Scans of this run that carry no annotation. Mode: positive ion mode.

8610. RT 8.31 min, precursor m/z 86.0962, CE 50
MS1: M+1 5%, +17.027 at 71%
strong (>30%): 86.096

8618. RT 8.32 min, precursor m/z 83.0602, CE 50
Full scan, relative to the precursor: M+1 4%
strong (>30%): 42.034 83.060

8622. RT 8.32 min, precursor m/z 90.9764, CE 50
strong (>30%): 41.703 50.424 58.800 81.323

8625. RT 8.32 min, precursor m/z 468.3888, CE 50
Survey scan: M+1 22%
strong (>30%): 76.685 93.422 117.152 243.374

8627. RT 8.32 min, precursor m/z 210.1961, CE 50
strong (>30%): 52.151 52.566 64.341 69.892 90.688 115.536 203.429

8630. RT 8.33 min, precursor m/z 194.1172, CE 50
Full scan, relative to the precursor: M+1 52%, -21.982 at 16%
strong (>30%): 58.065 135.044 194.117
medium (5-30%): 107.049

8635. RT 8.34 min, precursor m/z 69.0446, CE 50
strong (>30%): 69.045
medium (5-30%): 49.723

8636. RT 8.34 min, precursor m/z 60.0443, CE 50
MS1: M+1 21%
strong (>30%): 43.018 60.044
weak (<5%): 42.034

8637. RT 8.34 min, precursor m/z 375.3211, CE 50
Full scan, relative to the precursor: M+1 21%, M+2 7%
strong (>30%): 62.976 114.984 148.969 163.987

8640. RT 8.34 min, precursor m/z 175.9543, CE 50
strong (>30%): 45.667 59.348 93.902 103.202 152.939

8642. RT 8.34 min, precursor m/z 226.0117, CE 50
strong (>30%): 115.140 121.361 148.523

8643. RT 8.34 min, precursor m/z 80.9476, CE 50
strong (>30%): 47.889 50.040 55.613 65.152 65.853 80.948

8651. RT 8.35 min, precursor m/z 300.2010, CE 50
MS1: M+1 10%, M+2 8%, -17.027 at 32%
strong (>30%): 60.519 279.607

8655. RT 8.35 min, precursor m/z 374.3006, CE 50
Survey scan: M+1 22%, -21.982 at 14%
strong (>30%): 53.867 57.635 102.948 186.681 200.656 262.385 291.363

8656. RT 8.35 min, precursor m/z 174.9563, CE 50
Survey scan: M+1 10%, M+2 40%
strong (>30%): 67.449 133.930 156.838

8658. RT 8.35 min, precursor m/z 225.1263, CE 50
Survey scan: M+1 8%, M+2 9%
strong (>30%): 76.409

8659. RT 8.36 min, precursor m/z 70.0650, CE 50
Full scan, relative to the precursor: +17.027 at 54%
strong (>30%): 70.065

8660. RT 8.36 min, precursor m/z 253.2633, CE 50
strong (>30%): 51.190 94.581 120.296 253.264

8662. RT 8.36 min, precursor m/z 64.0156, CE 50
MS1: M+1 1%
strong (>30%): 41.243 43.731 45.498 47.656 50.913 61.217

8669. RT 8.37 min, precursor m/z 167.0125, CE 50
strong (>30%): 42.117 42.413 58.227 84.960 104.649 163.971

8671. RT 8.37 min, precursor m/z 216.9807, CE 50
strong (>30%): 65.727 66.872 69.982 86.207 94.540 126.293 178.901

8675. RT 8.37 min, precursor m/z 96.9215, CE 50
strong (>30%): 41.997 48.752 73.707

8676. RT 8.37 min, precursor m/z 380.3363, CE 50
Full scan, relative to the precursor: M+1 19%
strong (>30%): 199.753 212.425

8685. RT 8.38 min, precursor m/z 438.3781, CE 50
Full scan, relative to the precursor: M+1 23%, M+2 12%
strong (>30%): 57.422 89.060 105.742 215.977 249.879 280.534 399.568

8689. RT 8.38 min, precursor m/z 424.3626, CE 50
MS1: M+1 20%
strong (>30%): 60.035 134.808 169.800

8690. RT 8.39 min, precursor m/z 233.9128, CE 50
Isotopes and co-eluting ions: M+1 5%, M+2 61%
strong (>30%): 64.322 68.409 89.146 96.293 102.788

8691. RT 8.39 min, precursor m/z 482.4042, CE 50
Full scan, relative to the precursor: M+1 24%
strong (>30%): 62.087 105.048 345.394 368.765

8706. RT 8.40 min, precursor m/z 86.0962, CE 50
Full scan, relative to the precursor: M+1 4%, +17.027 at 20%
strong (>30%): 61.489 86.096

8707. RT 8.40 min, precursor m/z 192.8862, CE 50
strong (>30%): 46.585 49.242 58.419 161.425

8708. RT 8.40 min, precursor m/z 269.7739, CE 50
strong (>30%): 54.410 61.948 68.157 121.300

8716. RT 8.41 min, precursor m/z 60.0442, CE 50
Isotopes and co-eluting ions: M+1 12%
strong (>30%): 43.018 60.044
weak (<5%): 42.034 47.810

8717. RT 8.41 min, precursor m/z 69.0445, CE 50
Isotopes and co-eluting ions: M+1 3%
strong (>30%): 69.045
medium (5-30%): 40.122 53.981 54.158 65.248

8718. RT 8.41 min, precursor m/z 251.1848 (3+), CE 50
strong (>30%): 80.948 82.159 98.060 138.813 148.342 207.564 295.647

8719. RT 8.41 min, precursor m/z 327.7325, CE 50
strong (>30%): 80.948
medium (5-30%): 82.945 114.079 124.965 143.113 179.209 291.214 315.349

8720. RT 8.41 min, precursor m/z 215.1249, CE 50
strong (>30%): 95.138 103.572 110.522 140.589 155.578 158.549

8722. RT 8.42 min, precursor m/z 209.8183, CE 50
strong (>30%): 47.021 50.281 53.324 70.984 73.580 88.474 111.164 137.254

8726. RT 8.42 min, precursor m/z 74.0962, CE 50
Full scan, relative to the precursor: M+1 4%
strong (>30%): 74.096
medium (5-30%): 46.065

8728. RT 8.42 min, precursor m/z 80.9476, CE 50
strong (>30%): 80.948
medium (5-30%): 62.328 78.522

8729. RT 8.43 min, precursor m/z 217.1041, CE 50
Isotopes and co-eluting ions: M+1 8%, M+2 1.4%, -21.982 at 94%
strong (>30%): 80.948 217.105
medium (5-30%): 91.006 185.875 202.236

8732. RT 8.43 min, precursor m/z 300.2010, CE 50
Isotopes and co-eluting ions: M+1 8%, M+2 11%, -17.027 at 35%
strong (>30%): 53.707 122.715 161.241

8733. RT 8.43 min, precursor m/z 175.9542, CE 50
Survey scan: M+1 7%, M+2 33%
strong (>30%): 93.902 129.874 130.065 174.119

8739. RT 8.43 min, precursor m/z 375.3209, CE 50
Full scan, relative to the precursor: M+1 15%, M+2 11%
strong (>30%): 67.178 86.943 95.216 118.328 185.210 229.372 289.155

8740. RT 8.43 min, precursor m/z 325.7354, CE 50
strong (>30%): 76.972 80.948 278.341 316.333

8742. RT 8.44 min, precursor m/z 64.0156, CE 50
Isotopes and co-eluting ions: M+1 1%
strong (>30%): 54.260 57.350 64.016

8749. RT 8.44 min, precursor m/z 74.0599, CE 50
strong (>30%): 46.065
medium (5-30%): 74.060

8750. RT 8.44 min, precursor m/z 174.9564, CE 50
strong (>30%): 49.288 51.661 52.319 63.297 91.577 92.903

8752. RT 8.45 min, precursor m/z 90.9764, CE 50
strong (>30%): 54.478

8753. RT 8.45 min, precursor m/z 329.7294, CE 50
strong (>30%): 50.039 50.049 82.944 91.084 94.957

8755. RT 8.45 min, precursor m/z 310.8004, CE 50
strong (>30%): 66.662 106.039 168.569 173.525 229.336 264.292

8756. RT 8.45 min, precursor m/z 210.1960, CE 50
strong (>30%): 52.312 65.079 73.871 85.264 95.238 96.119 96.215

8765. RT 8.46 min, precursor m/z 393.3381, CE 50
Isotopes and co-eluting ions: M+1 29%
strong (>30%): 322.253
medium (5-30%): 70.082 176.206 224.866 250.159 251.168

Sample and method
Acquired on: Thermo Orbitrap Exploris 240
Sample: run type: blank
Data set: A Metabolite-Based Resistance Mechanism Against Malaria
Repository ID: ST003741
